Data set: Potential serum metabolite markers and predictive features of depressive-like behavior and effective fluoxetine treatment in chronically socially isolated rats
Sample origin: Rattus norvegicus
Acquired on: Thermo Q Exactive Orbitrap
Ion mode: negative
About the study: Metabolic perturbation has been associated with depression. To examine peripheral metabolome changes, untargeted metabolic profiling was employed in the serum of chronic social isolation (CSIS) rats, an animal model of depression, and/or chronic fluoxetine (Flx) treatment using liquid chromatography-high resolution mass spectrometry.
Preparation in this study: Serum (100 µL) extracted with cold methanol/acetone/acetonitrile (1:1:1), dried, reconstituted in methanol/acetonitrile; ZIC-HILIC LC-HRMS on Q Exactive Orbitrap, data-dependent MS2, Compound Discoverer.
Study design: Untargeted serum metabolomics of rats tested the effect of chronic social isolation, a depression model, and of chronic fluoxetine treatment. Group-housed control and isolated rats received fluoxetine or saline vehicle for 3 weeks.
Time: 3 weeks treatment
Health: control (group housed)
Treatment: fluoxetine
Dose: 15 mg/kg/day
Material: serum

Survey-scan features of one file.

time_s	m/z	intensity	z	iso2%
389	113.0370	4.1e4	-	-
389	764.5241	3.9e4	-	-
389	264.0546	3.8e4	-	-
389	135.0310	3.6e4	-	-
389	119.9482	3.4e4	-	-
389	806.5343	3.2e4	-	-
389	102.9579	3.0e4	-	-
389	305.0683	2.9e4	-	-
389	136.9925	2.8e4	-	-
389	63.9925	2.7e4	-	-
389	203.0568	2.7e4	-	-
389	443.1926	2.5e4	-	-
389	309.1739	2.5e4	-	-
389	191.0570	2.2e4	-	-
389	117.9300	2.2e4	-	-
389	126.9063	2.1e4	-	-
389	202.0729	2.1e4	-	-
389	87.0065	2.0e4	-	-
389	339.1997	2.0e4	-	-
389	129.9770	1.8e4	-	-
389	187.8617	1.8e4	-	-
389	283.1033	1.7e4	-	-
389	62.9853	1.7e4	-	-
389	353.1999	1.2e4	-	-
389	190.0553	1.1e4	-	-
389	69.0345	1.0e4	-	-
392	216.0993	4.6e5	1	-
392	157.0264	9.6e4	-	-
392	173.0939	7.5e4	-	-
392	808.5503	6.5e4	1	-
392	162.8950	6.1e4	-	-
392	162.8401	4.8e4	-	-
392	280.0860	4.4e4	-	-
392	266.5882	4.3e4	-	-
392	308.0807	3.5e4	-	-
392	391.0884	3.4e4	-	-
392	326.9624	3.3e4	-	-
392	324.9655	2.9e4	-	-
392	140.0113	2.8e4	-	-
392	163.9092	2.8e4	-	-
392	164.8919	2.2e4	-	-
392	192.0344	2.0e4	-	-
392	378.1588	1.9e4	-	-
392	248.0069	1.8e4	-	-
392	248.9218	1.8e4	-	-
392	243.0181	1.8e4	-	-
392	144.9606	1.5e4	-	-
392	219.0515	1.5e4	-	-
392	164.0477	1.3e4	-	-
392	137.9877	1.1e4	-	-
392	136.0164	9.8e3	-	-
396	182.9975	7.6e4	-	-
396	804.5910	6.4e4	-	-
396	168.0345	6.4e4	-	-
399	750.5445	5.5e5	1	-
399	748.5290	4.0e5	1	-
399	445.0774	3.5e5	1	-
399	778.5758	2.3e5	1	-
399	774.5446	2.1e5	1	-
399	746.5134	2.0e5	1	-
399	776.5596	1.4e5	1	-
399	806.6072	5.9e4	1	-
399	269.0448	3.4e4	-	-
402	722.5135	2.2e5	1	-
402	238.0757	9.9e4	-	-
402	89.0471	7.9e4	-	-
402	162.0418	5.0e4	-	-
402	736.5288	3.5e4	-	-
402	369.0826	1.6e4	-	-
402	294.1792	1.5e4	-	-
402	204.0407	1.0e4	-	-
402	221.1549	9.8e3	-	-
406	338.0880	3.0e5	1	-
406	173.9982	3.0e5	2	-
406	92.0351	2.7e5	-	-
406	766.5399	2.3e5	1	-
406	214.9744	2.0e5	-	-
406	883.5344	2.0e5	1	-
406	158.0832	1.9e5	1	-
406	179.0027	1.9e5	-	-
406	140.9875	1.7e5	-	-
406	428.9588	1.2e5	-	-
406	657.2548	1.2e5	2	-
406	197.0673	1.1e5	-	-
406	151.0622	9.6e4	-	-
406	268.0375	9.0e4	-	-
406	234.1348	5.9e4	-	-
406	201.0233	4.2e4	-	-
406	394.1538	3.8e4	-	-
406	881.5182	3.8e4	1	-
406	254.0725	3.4e4	-	-
406	459.0932	3.4e4	-	-
406	98.5099	3.1e4	-	-
406	314.1012	2.4e4	-	-
406	186.0424	8.7e3	-	-
409	871.5346	2.1e5	1	20
409	341.1199	1.6e5	1	-
409	738.5083	1.3e5	1	-
409	284.1382	5.0e4	-	-
409	299.0770	2.3e4	-	-
409	752.5240	2.3e4	-	-
409	185.1190	1.1e4	-	-
412	311.0772	1.1e5	1	-
412	752.5573	8.1e4	1	-
412	780.5900	6.8e4	1	-
412	168.9821	5.7e4	-	-
412	724.5265	3.7e4	-	-
412	726.5442	3.1e4	1	-
412	808.6215	2.0e4	-	-
412	217.9768	1.3e4	-	-
416	742.5398	4.8e5	1	16
416	861.5502	4.5e5	1	18
416	268.9971	1.1e5	-	-
416	740.5224	8.2e4	-	-
416	847.5349	5.2e4	1	-
416	507.2723	4.9e4	-	-
416	509.2881	4.1e4	-	-
416	728.5248	3.2e4	-	-
416	165.0202	3.0e4	-	-
416	700.5281	2.8e4	-	-
416	831.5024	2.3e4	-	-
416	332.0445	2.2e4	-	-
416	392.1387	1.7e4	-	-
419	263.0229	2.8e5	-	-
419	714.5086	2.3e5	1	29
419	145.0152	2.2e5	-	-
419	246.1095	1.4e5	-	-
419	873.5120	1.1e5	1	24
419	807.5040	9.0e4	1	-
419	762.5092	7.9e4	1	-
419	728.5602	5.5e4	1	-
419	294.0651	5.3e4	-	-
419	483.2726	3.7e4	-	-
419	276.0544	3.6e4	-	-
419	821.5176	3.0e4	1	-
419	756.5913	3.0e4	1	-
419	819.5029	2.9e4	-	-
419	171.9479	2.1e4	-	-
419	194.0828	1.8e4	-	-
419	287.0077	1.1e4	-	-
419	191.9946	9.9e3	-	-
419	168.0311	8.0e3	-	-
423	264.0545	3.4e5	1	6
423	277.1555	9.1e4	-	-
423	275.0230	7.7e4	-	-
423	293.1755	6.9e4	-	-
423	764.5235	6.1e4	-	-
423	89.0341	5.2e4	-	-
423	291.0179	3.5e4	-	-
423	702.5443	3.2e4	-	-
423	730.5747	3.2e4	-	-
423	209.0952	2.7e4	-	-
423	206.0676	1.9e4	-	-
423	165.0566	9.9e3	-	-
423	350.1275	9.3e3	-	-
426	258.0079	1.5e5	-	-
426	101.0254	1.3e5	-	-
426	233.0127	9.2e4	-	-
426	195.0516	8.7e4	-	-
426	809.5180	7.5e4	-	-
426	322.0963	4.1e4	-	-
426	849.5142	3.9e4	1	-
426	185.0229	3.6e4	-	-
426	362.0882	3.5e4	-	-
426	549.1608	3.5e4	1	-
426	325.0926	3.3e4	-	-
426	877.5441	2.7e4	1	-
426	187.9426	2.3e4	-	-
426	295.0126	2.3e4	-	-
426	290.0340	2.3e4	-	-
426	782.5332	1.9e4	-	-
426	283.0782	1.9e4	-	-
426	364.1070	1.8e4	-	-
426	796.5107	1.7e4	-	-
426	239.0775	1.6e4	-	-
426	754.5037	1.5e4	-	-
426	110.0261	1.5e4	-	-
426	780.5183	1.4e4	-	-
426	175.0732	1.4e4	-	-
426	136.0415	1.4e4	-	-
426	152.9874	1.3e4	-	-
426	778.5034	1.2e4	-	-
426	156.0677	1.0e4	-	-
426	216.0364	1.0e4	-	-
426	166.0518	9.4e3	-	-
426	187.0201	9.3e3	-	-
429	112.9869	4.8e5	1	-
429	129.0570	4.8e5	-	-
429	252.0547	2.7e5	-	-
429	249.0074	2.1e5	-	-
429	316.1101	1.4e5	-	-
429	373.0921	8.6e4	-	-
429	169.0184	8.3e4	-	-
429	190.0552	6.2e4	-	-
429	324.1119	4.1e4	-	-
429	162.0418	3.8e4	-	-
429	346.0730	2.9e4	-	-
429	486.1285	2.0e4	-	-
429	187.0983	1.7e4	-	-
429	256.0593	1.5e4	-	-
429	90.0196	1.5e4	-	-
429	110.0624	1.4e4	-	-
429	165.0314	1.3e4	-	-
429	182.0468	1.2e4	-	-
429	149.0253	1.0e4	-	-
429	328.1168	1.0e4	-	-
429	160.0447	9.7e3	-	-
429	173.0467	9.7e3	-	-
429	798.5297	9.4e3	-	-
429	175.0618	9.3e3	-	-
429	138.9719	9.2e3	-	-
429	117.9300	9.0e3	-	-
433	147.0310	4.1e5	-	-
433	94.9816	3.2e5	-	-
433	220.9841	2.6e5	2	-
433	116.9084	2.0e5	-	-
433	243.1713	1.4e5	-	-
433	178.8812	1.3e5	-	-
433	89.0472	1.1e5	-	-
433	239.0233	1.1e5	-	-
433	242.0520	9.7e4	1	-
433	203.0375	8.3e4	-	-
433	240.9790	7.9e4	-	-
433	89.0018	7.7e4	-	-
433	354.1191	7.0e4	-	-
433	93.0101	6.9e4	-	-
433	180.8796	5.7e4	-	-
433	115.0220	4.3e4	-	-
433	138.0208	3.3e4	-	-
433	221.9820	2.6e4	-	-
433	247.0632	2.4e4	-	-
433	89.0375	2.1e4	-	-
433	110.0009	1.9e4	-	-
433	128.9609	1.7e4	-	-
433	99.0462	1.6e4	-	-
433	161.0273	1.5e4	-	-
433	127.0413	1.5e4	-	-
433	121.0056	1.5e4	-	-
433	118.0061	1.4e4	-	-
433	313.0932	1.3e4	-	-
433	136.8928	1.2e4	-	-
433	132.0314	1.0e4	-	-
433	321.1469	9.7e3	-	-
433	155.9530	9.3e3	-	-
433	244.9681	9.2e3	-	-
433	126.9063	8.6e3	-	-
436	207.0514	5.1e5	1	-
436	112.9871	4.5e5	1	-
436	300.0182	3.4e5	-	-
436	86.0001	3.0e5	-	-
436	132.8690	2.7e5	-	-
436	75.0089	2.2e5	-	-
436	377.0699	1.9e5	-	-
436	187.0426	1.8e5	-	-
436	134.8663	1.8e5	-	-
436	248.0801	1.6e5	2	-
436	228.0102	1.6e5	2	-
436	231.9319	1.4e5	-	-
436	71.0139	1.4e5	-	-
436	215.0334	1.3e5	-	-
436	155.8752	1.3e5	-	-
436	497.1670	1.1e5	1	-
436	73.9707	9.8e4	-	-
436	768.5554	9.5e4	-	-
436	740.5234	7.5e4	-	-
436	136.8643	7.0e4	-	-
436	157.8731	5.9e4	-	-
436	138.0320	5.8e4	-	-
436	457.0264	4.9e4	-	-
436	217.0301	4.6e4	-	-
436	186.0463	4.3e4	-	-
436	162.8949	3.8e4	-	-
436	221.0126	2.9e4	-	-
436	305.0684	2.8e4	-	-
436	889.5086	2.7e4	-	-
436	137.0368	2.4e4	-	-
436	255.0878	1.8e4	-	-
436	118.0172	1.7e4	-	-
436	126.0209	1.7e4	-	-
436	116.0729	1.6e4	-	-
436	232.9319	1.5e4	-	-
436	138.8613	1.4e4	-	-
436	84.9911	1.4e4	-	-
436	295.1313	1.3e4	-	-
436	157.0515	1.3e4	-	-
436	159.8704	1.3e4	-	-
436	102.9499	1.1e4	-	-
439	197.8085	2.7e5	-	-
439	195.8114	1.9e5	-	-
439	222.0809	1.6e5	-	-
439	199.8056	1.3e5	-	-
439	164.0398	1.1e5	-	-
439	477.1215	1.1e5	-	-
439	269.0877	5.3e4	-	-
439	374.0760	4.7e4	-	-
439	79.9570	4.2e4	-	-
439	164.8370	4.2e4	-	-
439	187.8616	4.0e4	-	-
439	166.0259	3.9e4	-	-
439	189.8588	3.6e4	-	-
439	157.0124	3.5e4	-	-
439	265.0927	3.2e4	-	-
439	445.1494	3.0e4	-	-
439	201.8028	2.9e4	-	-
439	459.1650	2.9e4	-	-
439	163.9093	2.7e4	-	-
439	143.0361	2.6e4	-	-
439	124.0085	2.4e4	-	-
439	241.0725	2.2e4	-	-
439	255.8222	1.9e4	-	-
439	248.9218	1.7e4	-	-
439	180.0604	1.5e4	-	-
439	164.8919	1.4e4	-	-
439	165.9069	1.4e4	-	-
439	266.0879	1.2e4	-	-
439	159.0420	1.1e4	-	-
439	269.9472	1.0e4	-	-
439	114.0256	9.1e3	-	-
442	171.0784	3.4e5	1	-
442	333.0432	9.5e4	-	-
442	188.0935	6.3e4	-	-
442	144.1040	5.5e4	-	-
442	141.8692	2.3e4	-	-
442	113.0006	2.1e4	-	-
442	153.0315	1.5e4	-	-
442	144.9605	1.3e4	-	-
446	429.0824	3.1e5	-	-
446	199.9972	1.8e5	-	-
446	205.9970	1.7e5	-	-
446	178.8161	9.9e4	-	-
446	418.0270	8.0e4	-	-
446	89.0481	6.4e4	-	-
446	401.0004	6.3e4	-	-
446	522.3200	5.3e4	-	-
446	763.4044	4.3e4	-	-
446	413.0000	4.2e4	-	-
446	127.0889	2.5e4	-	-
446	173.0099	2.0e4	-	-
449	250.7387	5.1e5	-	-
449	333.0072	4.1e5	1	-
449	285.7074	3.2e5	-	-
449	252.7365	3.1e5	-	-
449	287.7049	2.9e5	-	-
449	252.0429	2.5e5	-	-
449	248.7409	2.4e5	-	-
449	810.5289	2.0e5	1	-
449	511.0058	1.6e5	-	-
449	509.0081	1.6e5	-	-
449	89.0024	9.7e4	-	-
449	434.9457	7.3e4	-	-
449	253.0508	6.6e4	-	-
449	254.7339	5.6e4	-	-
449	89.0145	4.9e4	-	-
449	481.2356	2.3e4	-	-
449	166.9990	2.0e4	-	-
452	329.6570	4.8e5	-	-
452	197.0672	3.1e5	-	-
452	196.0290	2.9e5	-	-
452	333.6526	2.7e5	-	-
452	178.8449	8.8e4	-	-
452	294.0651	8.3e4	-	-
452	126.0321	7.7e4	-	-
452	230.9698	6.0e4	-	-
452	288.6192	6.0e4	-	-
452	184.9460	6.0e4	-	-
452	287.6115	3.6e4	-	-
452	204.0516	2.8e4	-	-
456	258.9820	5.2e5	1	81
456	151.0621	3.6e5	-	-
456	252.0546	3.6e5	-	-
456	80.9192	1.8e5	-	-
456	221.9737	1.5e5	-	-
456	249.0073	9.2e4	-	-
456	180.8428	8.9e4	-	-
456	286.9770	8.4e4	-	-
456	288.9749	8.2e4	-	-
456	228.9718	7.4e4	-	-
456	236.0566	7.4e4	-	-
456	267.8501	7.1e4	-	-
456	265.8521	6.3e4	-	-
456	186.9440	5.8e4	-	-
456	161.0100	5.5e4	-	-
456	358.0508	4.6e4	-	-
456	396.0365	4.3e4	-	-
456	462.2620	4.1e4	-	-
456	148.9051	3.8e4	-	-
456	398.0339	3.7e4	-	-
456	251.0037	3.5e4	-	-
456	250.0389	3.5e4	-	-
456	308.6757	3.4e4	-	-
456	253.0017	3.4e4	-	-
456	146.9074	3.3e4	-	-
456	226.9386	3.3e4	-	-
456	224.9406	3.1e4	-	-
456	435.2520	3.1e4	-	-
456	299.7720	2.8e4	-	-
456	122.0009	2.1e4	-	-
456	343.7210	2.0e4	-	-
456	68.0142	9.5e3	-	-
459	302.0065	5.5e5	-	-
